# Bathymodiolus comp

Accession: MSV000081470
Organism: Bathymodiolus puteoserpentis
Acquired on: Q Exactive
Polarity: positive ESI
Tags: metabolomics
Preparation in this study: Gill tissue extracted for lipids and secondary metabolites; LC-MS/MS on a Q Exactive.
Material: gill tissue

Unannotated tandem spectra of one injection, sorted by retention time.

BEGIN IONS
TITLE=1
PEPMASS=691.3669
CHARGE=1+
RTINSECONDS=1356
75.023 1
104.107 5
143.928 1
177.813 1
190.836 1
219.760 1
297.184 1
317.128 1
331.134 2
339.129 5
388.675 1
543.393 1
571.418 2
691.366 100
END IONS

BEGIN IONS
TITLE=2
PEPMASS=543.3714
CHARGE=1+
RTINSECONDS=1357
59.050 4
101.060 4
104.107 13
184.073 6
291.163 36
309.174 100
310.177 7
327.185 6
END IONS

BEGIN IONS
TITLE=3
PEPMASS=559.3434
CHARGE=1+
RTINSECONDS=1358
59.050 26
117.091 8
293.196 5
305.118 8
306.125 7
307.135 100
308.138 8
325.145 10
439.341 5
END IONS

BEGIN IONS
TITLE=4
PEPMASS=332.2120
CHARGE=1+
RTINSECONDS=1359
98.985 38
176.989 4
242.864 4
259.878 8
260.875 25
268.263 9
269.267 20
270.270 74
271.272 7
286.854 9
303.867 10
304.864 28
332.212 100
END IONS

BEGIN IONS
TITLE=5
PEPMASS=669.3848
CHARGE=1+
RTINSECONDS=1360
66.889 7
251.200 5
315.130 14
317.125 13
319.126 8
589.334 6
589.428 100
590.431 14
END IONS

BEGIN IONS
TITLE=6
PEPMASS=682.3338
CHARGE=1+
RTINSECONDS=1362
104.108 7
251.201 5
306.316 4
317.127 12
318.130 6
319.126 32
336.326 100
337.329 23
END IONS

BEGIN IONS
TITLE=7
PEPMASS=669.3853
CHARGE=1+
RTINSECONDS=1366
277.216 7
315.133 5
317.126 8
325.132 6
341.147 9
342.148 8
343.142 36
589.428 100
590.432 13
END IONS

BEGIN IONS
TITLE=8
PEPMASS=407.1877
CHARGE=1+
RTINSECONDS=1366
57.071 5
71.086 5
89.060 11
133.087 4
184.073 4
331.134 10
333.151 100
334.154 16
351.160 6
END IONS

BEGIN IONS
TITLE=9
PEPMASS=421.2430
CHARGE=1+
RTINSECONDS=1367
161.030 59
162.031 4
301.200 23
315.129 5
319.212 100
320.214 15
337.222 21
375.239 4
END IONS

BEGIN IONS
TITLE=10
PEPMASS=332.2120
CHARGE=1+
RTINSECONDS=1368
98.985 39
242.864 5
258.877 3
259.878 8
260.875 27
268.263 10
269.267 21
270.270 72
271.273 7
285.856 3
286.854 10
303.867 11
304.865 30
332.212 100
END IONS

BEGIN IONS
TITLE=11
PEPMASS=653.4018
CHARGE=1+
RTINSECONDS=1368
104.108 13
301.141 100
309.173 15
315.131 14
375.251 44
END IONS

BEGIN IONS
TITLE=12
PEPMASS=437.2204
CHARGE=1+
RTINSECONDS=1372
81.070 4
139.016 6
200.974 5
311.258 6
315.129 12
317.145 35
317.179 100
318.182 10
335.155 13
335.190 81
336.192 9
END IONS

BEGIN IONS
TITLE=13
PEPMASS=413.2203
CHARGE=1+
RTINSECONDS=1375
293.178 21
311.189 100
312.192 8
329.200 24
367.215 4
END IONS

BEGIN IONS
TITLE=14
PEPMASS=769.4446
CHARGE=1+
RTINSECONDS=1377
104.107 7
217.194 5
235.206 9
311.258 7
317.124 4
318.129 7
319.139 21
320.144 38
321.141 100
337.155 12
338.154 18
339.152 60
395.177 13
END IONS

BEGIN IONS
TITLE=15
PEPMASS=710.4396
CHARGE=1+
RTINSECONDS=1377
104.107 4
238.065 12
252.082 10
256.075 16
270.091 9
306.129 17
308.143 100
309.150 52
311.258 45
326.153 15
327.161 74
383.188 11
631.354 7
END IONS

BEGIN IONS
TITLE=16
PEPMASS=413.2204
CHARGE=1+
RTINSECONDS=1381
293.178 21
311.189 100
312.193 8
329.200 22
END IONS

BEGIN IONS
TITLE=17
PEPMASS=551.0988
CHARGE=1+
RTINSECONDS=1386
104.107 14
184.074 17
186.078 4
217.195 4
235.204 5
311.259 10
317.126 11
317.151 5
318.147 11
319.143 91
320.144 41
321.141 100
322.143 18
323.143 4
335.156 9
337.153 55
338.155 22
339.152 55
340.156 12
450.087 11
451.083 30
467.083 16
474.088 11
475.083 26
492.099 16
493.095 53
494.097 8
END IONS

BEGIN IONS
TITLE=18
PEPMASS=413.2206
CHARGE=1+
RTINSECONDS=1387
293.178 24
311.189 100
312.192 7
329.200 21
367.216 4
END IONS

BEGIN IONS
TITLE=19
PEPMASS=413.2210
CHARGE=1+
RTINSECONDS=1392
59.050 4
293.178 21
301.140 7
311.189 100
312.193 7
329.200 20
END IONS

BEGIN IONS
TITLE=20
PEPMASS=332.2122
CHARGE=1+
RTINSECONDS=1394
98.985 41
176.989 4
210.057 3
242.864 5
258.878 4
259.877 10
260.875 30
268.264 9
269.267 20
270.270 72
271.272 6
285.856 4
286.854 10
303.867 11
304.865 34
332.212 100
END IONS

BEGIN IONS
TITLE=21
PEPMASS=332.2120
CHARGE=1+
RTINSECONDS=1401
98.985 39
176.989 4
242.864 5
258.878 3
259.878 10
260.875 31
268.263 8
269.267 21
270.270 76
271.273 9
285.856 3
286.854 10
303.867 13
304.865 35
332.212 100
END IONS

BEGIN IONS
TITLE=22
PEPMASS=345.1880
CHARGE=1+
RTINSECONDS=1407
81.070 4
83.086 5
95.086 5
237.222 4
255.157 7
266.247 8
273.167 5
283.245 10
284.258 100
285.261 6
287.146 6
345.185 100
END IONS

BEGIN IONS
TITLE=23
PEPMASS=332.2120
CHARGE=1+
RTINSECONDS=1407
67.013 3
98.985 40
176.989 3
242.864 5
258.877 4
259.878 11
260.875 31
268.263 8
269.267 20
270.270 70
271.272 6
285.857 4
286.854 9
303.867 12
304.864 36
332.212 100
END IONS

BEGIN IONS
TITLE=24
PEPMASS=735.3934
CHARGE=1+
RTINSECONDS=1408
89.060 5
133.086 3
497.847 3
542.939 2
735.389 100
END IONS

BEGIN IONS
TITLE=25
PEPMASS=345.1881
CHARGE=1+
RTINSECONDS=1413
255.157 6
266.247 9
273.167 5
283.246 11
284.258 97
285.262 5
287.147 6
345.186 100
END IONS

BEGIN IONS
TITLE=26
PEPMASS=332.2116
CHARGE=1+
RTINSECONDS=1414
98.985 36
176.989 4
242.863 5
258.876 3
259.878 9
260.875 31
268.263 9
269.266 20
270.270 70
271.272 6
285.856 4
286.854 11
303.867 13
304.864 37
332.212 100
END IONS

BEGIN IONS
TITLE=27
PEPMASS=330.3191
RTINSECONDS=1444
98.985 14
258.877 5
268.263 100
269.267 57
302.867 6
END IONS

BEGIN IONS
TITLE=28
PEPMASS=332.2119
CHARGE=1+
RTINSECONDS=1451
98.985 41
176.989 4
242.864 4
258.877 3
259.878 10
260.875 31
268.264 10
269.267 21
270.270 68
271.273 8
285.857 4
286.854 10
303.868 13
304.865 33
332.213 100
END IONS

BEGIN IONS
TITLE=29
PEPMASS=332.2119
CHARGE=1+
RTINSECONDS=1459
57.071 3
98.985 35
176.989 4
210.057 3
242.864 4
258.877 3
259.878 10
260.875 36
268.263 9
269.267 20
270.270 73
271.273 8
285.856 3
286.854 12
303.867 14
304.865 37
332.212 100
END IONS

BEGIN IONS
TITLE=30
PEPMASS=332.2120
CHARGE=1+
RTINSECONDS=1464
98.985 35
176.989 3
242.864 4
258.878 4
259.878 10
260.875 32
268.263 9
269.267 20
270.270 70
271.273 6
285.857 4
286.854 11
303.868 13
304.865 34
332.212 100
END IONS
